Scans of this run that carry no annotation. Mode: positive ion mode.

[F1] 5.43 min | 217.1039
# m/z	Rel. Int.
105.034	100
179.002	42
217.106	40
215.023	29
160.990	18
106.038	18
108.955	12
166.074	12
197.008	11
155.139	11

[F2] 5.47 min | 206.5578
# m/z	Rel. Int.
105.034	100
99.004	53
178.997	26
106.038	23
197.017	19
176.016	15
187.006	11
175.024	11
158.047	10
81.032	10
198.123	7
160.995	5

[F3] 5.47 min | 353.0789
# m/z	Rel. Int.
331.303	100
313.291	32
287.032	27
171.125	26
259.219	23
337.246	22
183.173	19
231.107	18
335.254	17
351.211	17
316.225	17
233.114	16
291.199	15
349.377	6
338.149	6

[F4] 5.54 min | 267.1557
# m/z	Rel. Int.
267.152	100
249.147	61
133.085	32
97.105	23
97.064	21
149.131	18
208.065	18
211.091	5

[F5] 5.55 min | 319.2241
# m/z	Rel. Int.
319.222	100
121.070	11
299.234	9
111.080	8
273.169	8
93.067	8
195.120	7
299.330	7
261.072	6
169.128	6
317.170	6
141.129	5
175.142	5
279.192	5
209.182	5
223.195	5
283.191	5
277.201	5
151.109	4

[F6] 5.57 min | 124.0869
# m/z	Rel. Int.
124.086	100
124.035	14
123.090	5

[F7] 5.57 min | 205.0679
# m/z	Rel. Int.
99.006	100
175.023	55
205.070	54
153.962	8
81.030	7
175.000	6
157.047	6
155.105	4

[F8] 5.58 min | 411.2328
# m/z	Rel. Int.
411.235	100
335.186	27
137.100	24
317.177	19
347.270	19
107.083	18
287.271	16
409.096	15
247.165	15
348.213	15
109.025	14
261.189	14
392.308	14
164.151	14
225.111	14
289.145	14
376.276	13
223.024	10
379.245	10
394.280	10
395.204	10
295.174	9
391.256	8
162.129	7
398.080	7
327.002	7
341.240	7

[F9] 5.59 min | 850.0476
# m/z	Rel. Int.
807.999	100
809.006	28
675.976	22
299.928	11
431.956	11
647.423	10
655.983	10
471.958	9
311.234	9
268.011	9
847.507	8
327.158	8
251.089	8
756.427	8
180.075	8
412.953	7
441.213	7
459.058	7
291.192	7
543.964	7
229.948	7
267.009	7
523.962	7
161.030	7
454.257	7
238.952	6
221.950	6
433.208	6
521.958	6
369.225	6
774.368	6
226.117	6
351.232	6
796.435	6
321.208	6
431.922	6

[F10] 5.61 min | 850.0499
# m/z	Rel. Int.
808.000	100
850.038	25
808.991	13
239.095	8
523.953	8
675.960	7
335.210	6
229.920	5
303.156	5
261.062	5
178.093	5
324.941	5
451.294	5
517.318	5
526.277	5
672.379	5
403.231	5
339.934	5
409.941	5
532.214	4
598.256	4
663.173	4
184.083	4
328.130	4
693.988	4

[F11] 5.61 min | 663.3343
# m/z	Rel. Int.
663.338	100
453.241	14
660.385	14
661.335	13
93.070	11
170.106	11
193.126	11
475.221	11
209.141	10
661.390	10
227.126	10
321.193	10
352.219	10
604.335	9
267.125	9
165.088	9
467.219	9
395.191	9
661.462	9
471.284	8
340.262	8
381.253	8
285.243	7
428.268	7
644.379	7
245.116	7
249.106	7
454.256	7
517.279	7
245.015	7
647.429	7
157.098	7
165.125	7
323.182	7
377.893	7
410.270	7

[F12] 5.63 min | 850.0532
# m/z	Rel. Int.
808.008	100
850.049	45
809.000	15
244.921	13
543.953	12
236.959	11
209.078	10
452.942	10
320.926	10
359.943	10
655.969	9
411.934	9
664.326	8
336.158	8
360.931	8
339.949	8
848.498	8
245.155	8
369.219	8
338.922	8
175.038	7
531.184	7
361.958	7
537.397	7
848.422	7
222.950	7
373.198	7
503.286	7
597.158	7
241.043	6
279.156	6
299.935	6
561.979	6
701.377	6
831.209	6
503.324	6

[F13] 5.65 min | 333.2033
# m/z	Rel. Int.
333.202	100
149.058	86
313.211	14
315.127	12
293.170	10
331.162	10
233.115	10
331.233	9
156.151	8
191.104	8
331.298	8
167.063	8
253.222	8
228.201	7
271.148	7
273.094	7
291.228	6
279.225	6

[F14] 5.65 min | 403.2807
# m/z	Rel. Int.
403.283	100
401.268	18
230.091	9
149.086	9
367.221	8
359.259	8
356.209	7
205.123	7
401.228	7
261.229	6
386.271	6
181.088	6
317.216	6
191.101	6
363.051	5
383.263	5
385.224	5
194.161	5
236.010	4
251.157	4
385.191	4
271.082	4
386.799	2
401.427	2
401.144	2

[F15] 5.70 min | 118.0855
# m/z	Rel. Int.
118.087	100

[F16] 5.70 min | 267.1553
# m/z	Rel. Int.
115.075	100
167.105	61
251.219	56
250.970	45
249.146	44
191.141	22

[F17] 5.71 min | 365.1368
# m/z	Rel. Int.
147.114	100
127.077	95
156.112	95
345.282	95
205.066	89
306.201	87
330.272	83
166.060	77
111.115	72
336.881	71
145.109	68
363.240	67
173.135	65
239.085	65
269.133	64
307.191	64
283.092	61
183.133	59
253.084	56
253.051	51
275.243	49
217.194	48
245.226	48
348.798	47
170.088	44
359.246	41
179.180	40
104.133	33
363.214	32

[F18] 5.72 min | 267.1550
# m/z	Rel. Int.
206.105	100
265.142	56
251.121	53
265.116	52
221.148	46
209.120	35

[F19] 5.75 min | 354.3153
# m/z	Rel. Int.
354.317	100
313.290	40
331.312	29
293.208	27
301.171	19
157.017	18
185.113	17
135.079	17
99.062	16
247.089	16
187.076	15
199.149	14
101.036	14
313.184	14
339.121	14
195.123	13
204.107	13
113.093	12
290.211	11
244.063	11
173.134	11
290.177	10
151.110	10
249.171	8
319.230	7
337.238	5

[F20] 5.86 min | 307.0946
# m/z	Rel. Int.
307.096	100
291.198	27
305.142	23
163.074	13
105.035	13
301.161	13
257.101	11
251.175	10
234.150	10
239.112	10
179.101	10
249.105	8
271.209	8
117.055	7
163.114	7
161.126	5
179.146	2
292.150	2

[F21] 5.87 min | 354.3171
# m/z	Rel. Int.
331.304	100
354.319	74
332.312	21
177.033	16
201.160	16
95.013	15
135.118	15
195.124	15
313.200	15
339.133	15
231.090	13
335.238	12
261.102	12
230.149	12
241.212	11
313.299	11
349.315	11
278.217	10
333.310	9
289.185	9
337.024	8
293.223	8
261.153	7
212.980	7
352.174	7
247.073	6
350.320	5

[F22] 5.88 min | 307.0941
# m/z	Rel. Int.
307.090	100
163.075	20
255.006	18
305.209	17
285.170	16
123.115	16
229.103	16
251.185	16
263.207	14
101.058	12
231.063	12

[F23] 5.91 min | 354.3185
# m/z	Rel. Int.
331.299	100
354.317	39
332.310	23
279.088	19
333.308	19
352.262	15
242.188	15
313.295	14
123.077	14
170.101	14
233.192	14
97.097	13
295.152	11
230.140	11
259.092	11
189.115	10
291.198	10
337.238	10
196.138	10
271.241	9
207.176	8
162.131	7
314.292	7
330.915	7
185.142	4

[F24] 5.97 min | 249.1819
# m/z	Rel. Int.
249.185	100
193.125	34
121.102	15
157.105	13
115.072	11
125.086	9
195.133	8
191.104	8
242.908	3
243.097	3
244.196	2

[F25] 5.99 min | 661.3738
# m/z	Rel. Int.
365.137	100
366.139	16
363.252	11
317.214	9
343.187	8
111.082	8
367.145	7
233.137	7
319.223	6
208.932	6
523.353	6
126.024	6
273.180	6
270.160	6
155.145	6
169.101	6
383.253	6
197.131	5
245.103	5
253.157	5
545.276	5
184.075	5
613.419	5
659.470	5
138.133	5
468.298	5
348.185	5
409.300	5
247.210	5
339.100	5
470.373	5
365.232	5
173.080	4
433.294	4
569.269	4
641.449	4

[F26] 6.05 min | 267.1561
# m/z	Rel. Int.
267.154	100
93.078	27
211.027	23
179.147	22
197.119	21
207.171	21
251.193	21
223.124	20
225.228	18
249.144	17
233.043	17
145.099	15
178.985	14
228.043	14
265.075	5

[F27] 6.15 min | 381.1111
# m/z	Rel. Int.
381.110	100
175.108	19
199.009	16
193.084	15
365.251	11
347.291	10
331.206	8
379.236	5

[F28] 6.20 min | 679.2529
# m/z	Rel. Int.
365.139	100
337.107	25
366.144	23
338.111	12
243.108	9
339.249	8
339.115	7
337.199	6
677.454	6
335.191	6
93.072	5
238.175	5
233.192	5
577.108	5
301.222	5
662.457	5
371.033	5
248.200	5
349.204	5
367.248	5
96.087	4
142.940	4
227.091	4
133.083	4
184.075	4
99.082	4
337.166	4

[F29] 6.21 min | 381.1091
# m/z	Rel. Int.
381.109	100
373.223	22
251.039	22
355.228	21
241.164	21
124.083	20
343.225	17
155.108	16
263.197	14
335.273	13
257.014	13
315.083	11
135.077	10
364.304	7
127.110	6
340.185	5

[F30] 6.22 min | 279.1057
# m/z	Rel. Int.
173.044	100
155.112	21
123.117	19
243.209	17
245.221	17
135.116	17
177.087	17
149.023	17
97.020	16
107.081	15
81.029	15
115.075	15
225.188	15
201.036	14
263.235	14
261.240	13
277.223	11
205.083	10
195.136	8
99.005	8
193.118	8
163.149	7

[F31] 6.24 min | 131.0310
# m/z	Rel. Int.
131.032	100
86.095	46
78.999	41

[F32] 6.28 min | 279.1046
# m/z	Rel. Int.
173.044	100
149.023	52
81.033	14
157.049	13
245.225	13
95.087	12
216.998	11
233.132	11
99.002	11
221.076	11
242.061	10
181.157	10
277.217	9
174.053	9
263.239	8
277.182	8
205.080	8
231.079	8
275.146	8
175.052	8
231.180	8
137.096	7
206.084	7
161.134	6

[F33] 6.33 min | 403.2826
# m/z	Rel. Int.
403.281	100
159.027	11
271.080	10
187.022	8
300.150	6
272.078	5
165.129	5
367.148	4
199.149	4
273.180	4
141.025	4
169.013	4
170.021	4
284.272	4
385.217	4
215.019	4
299.144	4
366.028	4
173.099	3
221.038	3
361.256	3
366.248	3
339.243	3
263.195	3
223.073	3
345.152	3
315.106	3
401.115	2
401.301	2
123.028	1
149.072	1
271.800	1
400.924	1

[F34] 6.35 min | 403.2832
# m/z	Rel. Int.
403.279	100
271.085	19
187.026	14
214.049	8
225.075	8
285.173	7
401.224	7
155.138	7
171.140	7
225.044	6
270.183	6
215.021	6
309.130	6
297.071	5
272.100	5
91.051	5
229.072	5
193.082	5
224.163	5
401.340	5
169.129	5
255.186	5
299.059	5
251.092	5
385.267	5
141.014	4
188.985	4
291.258	4
123.005	4
401.270	4
295.233	4
243.086	4
271.030	4
284.264	3
299.144	3
322.232	3

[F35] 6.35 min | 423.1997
# m/z	Rel. Int.
423.198	100
407.336	43
407.278	26
137.102	26
161.082	22
139.108	21
306.171	18
231.202	18
388.273	17
97.100	17
107.068	16
277.221	15
185.073	15
202.103	15
126.065	14
249.144	14
111.080	13
223.171	13
405.295	13
283.118	12
402.283	11
263.227	11
368.143	11
421.239	11
127.074	10
365.271	10
351.211	9
239.152	8
293.130	7
366.252	7

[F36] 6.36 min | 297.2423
# m/z	Rel. Int.
279.232	100
280.232	37
257.243	34
278.219	30
277.213	29
280.203	26
295.154	24
111.110	24
121.100	22
269.104	19
251.235	19
245.217	17
81.065	17
167.111	17
243.209	17
278.175	17
170.123	16
177.144	16
280.163	15
167.143	14
151.113	14
161.117	14
258.255	13
284.034	13
191.138	13
169.119	13
244.217	11
253.145	10
282.337	9
280.039	5
262.232	5
201.087	5

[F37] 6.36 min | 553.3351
# m/z	Rel. Int.
553.337	100
551.357	25
550.621	18
163.114	16
537.345	15
409.214	13
551.393	12
274.229	11
274.133	11
335.181	10
133.088	10
142.948	10
364.294	10
383.246	10
503.288	9
333.206	9
105.072	9
161.106	9
227.123	9
204.958	8
227.191	8
410.230	8
551.833	8
211.094	8
533.339	8
539.403	8
515.160	8
513.394	8
535.331	8
212.098	7
291.197	7
539.433	7
173.078	7
195.088	7
209.149	7
249.146	7

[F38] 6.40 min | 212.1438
# m/z	Rel. Int.
212.142	100
95.085	27
193.121	23
135.112	21
80.947	20

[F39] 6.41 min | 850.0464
# m/z	Rel. Int.
808.000	100
850.046	42
809.003	28
675.980	20
256.975	13
847.539	10
250.901	10
186.955	9
676.971	9
197.081	9
477.245	9
503.340	9
679.005	9
275.198	9
271.170	8
448.312	8
463.292	8
299.925	8
267.117	8
236.966	8
359.941	8
174.143	8
228.913	7
248.911	7
583.961	7
297.013	7
239.140	7
296.223	7
309.032	7
765.935	7
213.107	7
223.131	7
243.103	7
449.283	7
261.189	7
543.292	7

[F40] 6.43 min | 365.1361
# m/z	Rel. Int.
365.134	100
363.249	60
135.121	11
259.085	10
290.100	10
219.114	9
110.104	9
251.075	9
273.912	9
249.229	9
265.196	8
337.074	7
183.136	7
363.312	7
303.266	5
263.235	4
348.287	4
208.133	4

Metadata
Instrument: maXis
Study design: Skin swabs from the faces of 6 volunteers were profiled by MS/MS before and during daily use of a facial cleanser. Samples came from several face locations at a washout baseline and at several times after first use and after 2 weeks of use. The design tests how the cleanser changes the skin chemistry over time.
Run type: blank
Data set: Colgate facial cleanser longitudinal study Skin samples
